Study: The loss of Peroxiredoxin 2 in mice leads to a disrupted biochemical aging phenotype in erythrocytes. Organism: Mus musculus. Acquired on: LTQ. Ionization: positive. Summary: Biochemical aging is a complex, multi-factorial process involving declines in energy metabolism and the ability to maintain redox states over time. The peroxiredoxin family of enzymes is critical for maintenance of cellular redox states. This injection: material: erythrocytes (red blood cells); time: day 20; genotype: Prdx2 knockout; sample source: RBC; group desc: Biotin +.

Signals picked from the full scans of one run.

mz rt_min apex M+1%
322.4 5.20 2.7e5 -
341.0 5.20 1.1e5 34
375.4 5.20 1.0e5 -
763.4 5.20 8.7e4 -
667.1 5.20 7.1e4 -
644.6 5.20 6.4e4 -
383.0 5.21 1.7e5 -
777.8 5.21 1.6e5 -
321.3 5.21 1.1e5 -
376.4 5.21 7.4e4 -
739.9 5.21 7.1e4 49
746.3 5.21 6.0e5 43
276.1 5.22 8.3e4 -
413.3 5.22 7.3e4 -
366.3 5.23 8.8e4 -
260.1 5.24 2.1e5 25
367.3 5.24 1.5e5 -
297.3 5.24 1.1e5 -
362.1 5.24 1.1e5 -
760.4 5.24 8.2e4 48
363.2 5.24 8.2e4 -
358.1 5.24 7.3e4 -
368.3 5.24 6.4e4 -
258.1 5.25 1.1e5 -
292.0 5.25 1.0e5 32
243.2 5.25 1.0e5 -
445.4 5.26 1.4e5 33
423.1 5.27 4.1e5 30
272.1 5.27 1.3e5 -
857.5 5.27 1.2e5 -
439.2 5.27 1.1e5 -
440.1 5.27 7.9e4 -
774.4 5.27 7.9e4 36
441.3 5.27 3.0e5 30
422.5 5.27 1.1e5 -
482.0 5.27 6.9e4 35
329.8 5.28 1.0e6 20
434.9 5.28 2.9e5 -
313.0 5.28 2.4e5 28
322.3 5.28 2.2e5 -
335.2 5.28 1.6e5 -
371.9 5.28 1.5e5 29
752.5 5.28 1.4e5 65
746.9 5.28 1.1e5 -
419.1 5.29 1.3e6 24
859.0 5.29 4.6e5 51
863.0 5.29 2.3e5 52
329.3 5.29 1.6e5 -
852.5 5.29 1.1e5 -
855.5 5.29 8.6e4 -
435.7 5.29 4.2e5 -
853.4 5.29 2.3e5 -
835.1 5.29 1.0e5 57
295.3 5.29 8.2e4 -
718.3 5.29 7.7e4 -
227.2 5.29 6.7e4 -
279.0 5.30 7.1e5 19
477.9 5.30 2.0e5 37
301.2 5.30 1.5e5 -
858.1 5.30 1.4e5 -
338.0 5.30 1.4e5 -
434.2 5.30 1.2e5 -
856.8 5.30 1.1e5 -
718.8 5.30 7.9e4 66
831.7 5.30 7.4e4 -
713.6 5.30 7.0e4 38
386.2 5.30 1.4e5 -
418.5 5.30 1.3e5 -
437.0 5.30 7.0e4 -
274.0 5.31 4.5e5 17
399.2 5.31 2.4e5 -
257.2 5.31 2.0e5 23
311.3 5.31 1.2e5 -
458.0 5.31 6.6e4 36
273.2 5.32 8.3e4 -
411.2 5.33 9.6e4 -
764.5 5.34 7.0e4 58
405.3 5.35 1.7e5 33
376.1 5.35 1.4e5 -
381.3 5.35 9.0e4 -
410.2 5.35 7.8e4 -
400.1 5.35 6.5e5 41
394.5 5.35 1.9e5 -
290.1 5.35 1.8e5 -
742.5 5.35 1.3e5 57
396.1 5.37 1.0e6 29
550.7 5.37 1.9e5 48
344.2 5.37 1.1e5 -
390.4 5.37 7.2e4 -
380.1 5.37 1.7e5 -
303.4 5.37 1.1e5 -
288.0 5.37 9.8e4 -
302.1 5.37 9.5e4 -
385.4 5.37 7.7e4 -
785.5 5.37 6.7e4 75
520.1 5.38 5.0e5 31
304.1 5.38 2.3e5 32
525.3 5.38 1.7e5 -
382.2 5.38 8.2e4 -
343.4 5.38 7.3e4 -
768.4 5.39 3.2e5 52
811.5 5.39 1.5e5 -
790.4 5.39 1.3e5 59
720.5 5.39 8.9e4 -
814.5 5.39 8.2e4 -
214.3 5.40 1.8e5 20
348.1 5.40 7.7e4 -
414.2 5.40 7.2e4 -
300.2 5.41 7.7e4 -
477.4 5.41 1.5e5 -
472.1 5.42 5.6e5 27
380.1 5.42 1.9e5 -
534.2 5.42 7.7e4 41
488.3 5.42 7.5e4 -
501.7 5.42 6.5e4 -
400.2 5.43 1.6e5 -
568.3 5.43 6.8e4 -
526.1 5.43 8.2e5 28
812.5 5.43 2.1e5 40
548.3 5.43 1.4e5 43
772.5 5.43 1.3e5 61
444.1 5.43 1.1e5 -
502.1 5.44 1.1e6 33
470.2 5.44 2.4e5 39
524.3 5.44 2.2e5 -
544.3 5.44 1.4e5 31
438.3 5.44 1.4e5 27
460.3 5.44 9.0e4 -
363.0 5.44 6.7e4 -
456.1 5.44 1.1e5 37
426.1 5.45 4.5e5 -
520.3 5.45 2.9e5 36
478.1 5.45 1.9e5 27
431.3 5.45 1.0e5 -
542.3 5.45 9.6e4 34
722.4 5.46 1.2e5 38
654.0 5.46 1.1e5 -
414.2 5.46 9.4e5 25
590.3 5.46 1.8e5 32
634.3 5.46 1.6e5 -
400.0 5.46 1.2e5 -
678.4 5.46 1.0e5 42
752.3 5.46 7.7e4 -
458.2 5.47 7.6e5 24
528.1 5.47 2.4e5 27
546.3 5.47 2.0e5 34
463.4 5.47 1.9e5 29
382.2 5.47 1.6e5 -
425.4 5.47 1.5e5 -
318.2 5.47 1.5e5 -
394.5 5.47 9.7e4 -
784.5 5.47 7.2e4 -
806.5 5.47 7.1e4 -
429.1 5.47 7.0e4 -
449.5 5.47 6.5e4 -
424.1 5.47 6.4e4 -
323.3 5.48 1.9e5 -
411.4 5.48 1.3e5 -
507.3 5.48 9.1e4 49
307.0 5.48 1.5e6 22
470.1 5.48 7.7e5 28
329.3 5.48 3.7e5 24
365.8 5.48 3.2e5 -
370.2 5.48 1.1e5 -
322.3 5.48 1.1e5 -
475.4 5.49 1.2e5 -
504.2 5.50 8.6e4 40
469.3 5.50 7.3e4 -
830.6 5.50 6.5e4 67
794.5 5.50 3.4e5 -
302.1 5.50 9.7e4 -
829.6 5.50 7.5e4 -
320.2 5.50 7.0e4 -
500.2 5.50 7.0e4 -
303.2 5.50 6.9e4 -
450.3 5.50 6.5e4 -
747.5 5.51 7.9e4 -
450.0 5.51 6.4e4 -
428.1 5.52 9.5e5 22
496.3 5.52 3.5e5 28
420.2 5.52 2.2e5 32
425.4 5.52 1.7e5 -
433.3 5.52 1.4e5 -
361.4 5.52 1.2e5 -
472.3 5.52 7.7e4 -
161.0 5.52 6.6e4 -
362.0 5.52 4.3e5 25
427.4 5.52 2.1e5 -
454.0 5.52 2.1e5 28
795.5 5.52 1.7e5 -
367.2 5.52 9.5e4 -
130.2 5.52 8.9e4 -
746.5 5.53 1.4e5 -
434.4 5.53 6.6e4 -
345.1 5.54 1.1e5 -
484.2 5.54 8.3e4 45
480.2 5.54 5.3e5 29
530.2 5.54 5.2e5 36
332.1 5.54 1.4e5 37
522.4 5.54 1.3e5 38
